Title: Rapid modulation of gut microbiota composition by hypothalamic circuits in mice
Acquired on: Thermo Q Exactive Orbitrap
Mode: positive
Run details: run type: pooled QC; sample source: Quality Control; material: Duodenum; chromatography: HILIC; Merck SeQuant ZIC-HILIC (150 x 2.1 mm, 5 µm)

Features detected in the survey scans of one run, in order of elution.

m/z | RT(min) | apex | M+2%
223.9615 | 22.81 | 4.7e4 | -
144.9821 | 22.87 | 1.4e6 | -
79.9897 | 22.87 | 5.6e5 | -
197.0007 | 22.87 | 5.5e5 | -
76.0393 | 22.87 | 4.7e5 | -
141.1134 | 22.87 | 4.4e5 | -
84.0574 | 22.87 | 3.8e5 | -
209.9459 | 22.87 | 2.0e5 | -
83.0403 | 22.87 | 1.3e5 | -
226.9359 | 22.87 | 5.6e4 | -
199.9171 | 22.87 | 5.1e4 | -
90.0549 | 22.92 | 1.6e6 | -
114.0622 | 22.92 | 1.0e5 | -
250.9723 | 22.92 | 4.8e4 | -
230.9147 | 22.92 | 4.2e4 | -
88.0756 | 22.98 | 9.9e5 | -
135.0028 | 23.03 | 5.3e4 | -
144.9821 | 23.24 | 1.4e6 | -
88.0756 | 23.24 | 1.1e6 | -
102.0913 | 23.24 | 7.1e5 | -
123.0552 | 23.24 | 6.8e5 | -
79.9897 | 23.24 | 5.2e5 | -
148.9933 | 23.24 | 4.3e5 | -
192.9443 | 23.24 | 2.6e5 | -
165.9254 | 23.24 | 1.1e5 | -
142.9480 | 23.24 | 8.5e4 | -
175.9541 | 23.24 | 6.9e4 | -
634.5401 | 23.24 | 6.7e4 | -
250.9026 | 23.24 | 4.4e4 | -
227.9254 | 23.24 | 4.1e4 | -
90.9766 | 23.30 | 1.2e5 | -
208.9182 | 23.30 | 1.0e5 | -
277.9216 | 23.30 | 7.2e4 | -
121.9744 | 23.30 | 6.0e4 | -
286.6916 | 23.30 | 5.9e4 | -
83.0399 | 23.46 | 1.1e5 | -
79.9897 | 23.56 | 4.8e5 | -
96.0443 | 23.56 | 1.8e5 | -
137.0457 | 23.62 | 1.3e6 | -
114.0621 | 23.62 | 1.0e5 | -
111.0202 | 23.67 | 7.5e4 | -
181.0143 | 23.78 | 2.1e5 | -
243.0020 | 23.78 | 1.3e5 | -
144.9821 | 23.83 | 1.5e6 | -
130.1590 | 23.83 | 1.3e6 | -
184.9855 | 23.83 | 1.3e6 | 41
88.0757 | 23.83 | 1.2e6 | -
74.0601 | 23.83 | 8.6e5 | -
76.0393 | 23.83 | 6.0e5 | -
141.1134 | 23.83 | 5.0e5 | -
199.0011 | 23.83 | 4.9e5 | 45
139.9878 | 23.83 | 4.8e5 | 35
226.0119 | 23.83 | 4.3e5 | 39
72.0808 | 23.83 | 2.8e5 | -
201.9756 | 23.83 | 2.6e5 | -
75.0998 | 23.83 | 2.0e5 | -
110.0600 | 23.83 | 1.2e5 | -
158.0963 | 23.83 | 9.9e4 | -
183.0098 | 23.83 | 8.6e4 | -
238.0990 | 23.83 | 8.4e4 | -
177.1021 | 23.83 | 8.3e4 | -
215.9836 | 23.83 | 8.0e4 | -
75.0917 | 23.83 | 7.6e4 | -
125.1073 | 23.83 | 7.1e4 | -
134.0634 | 23.83 | 6.9e4 | -
244.9974 | 23.83 | 6.6e4 | -
188.9784 | 23.83 | 6.5e4 | -
217.9793 | 23.83 | 5.5e4 | -
131.5334 | 23.83 | 5.4e4 | -
182.0222 | 23.83 | 5.3e4 | -
174.9567 | 23.83 | 4.7e4 | -
330.9150 | 23.83 | 4.3e4 | -
118.0862 | 23.88 | 1.4e6 | -
151.0964 | 23.88 | 2.1e5 | -
168.1229 | 23.88 | 1.9e5 | -
114.0704 | 23.88 | 9.8e4 | -
114.0629 | 23.88 | 9.5e4 | -
114.0623 | 23.88 | 9.4e4 | -
203.9710 | 23.88 | 8.7e4 | -
108.0574 | 23.88 | 7.0e4 | -
211.9463 | 23.88 | 6.7e4 | -
254.6529 | 23.88 | 4.7e4 | -
638.5710 | 23.88 | 4.5e4 | -
143.9584 | 23.88 | 4.1e4 | -
123.0552 | 23.94 | 8.9e5 | -
61.0399 | 23.94 | 3.0e5 | -
118.0661 | 23.94 | 4.4e4 | -
79.9898 | 24.10 | 4.9e5 | -
76.0393 | 24.10 | 4.5e5 | -
141.1134 | 24.10 | 4.1e5 | -
83.0578 | 24.10 | 3.6e5 | -
83.0809 | 24.10 | 1.2e5 | -
115.0695 | 24.36 | 5.1e5 | -
83.0404 | 24.42 | 1.4e5 | -
123.0552 | 24.53 | 6.3e5 | -
61.0399 | 24.53 | 2.4e5 | -
132.1019 | 24.58 | 1.8e6 | -
144.9821 | 24.58 | 1.5e6 | -
88.0757 | 24.58 | 9.9e5 | -
74.0601 | 24.58 | 6.0e5 | -
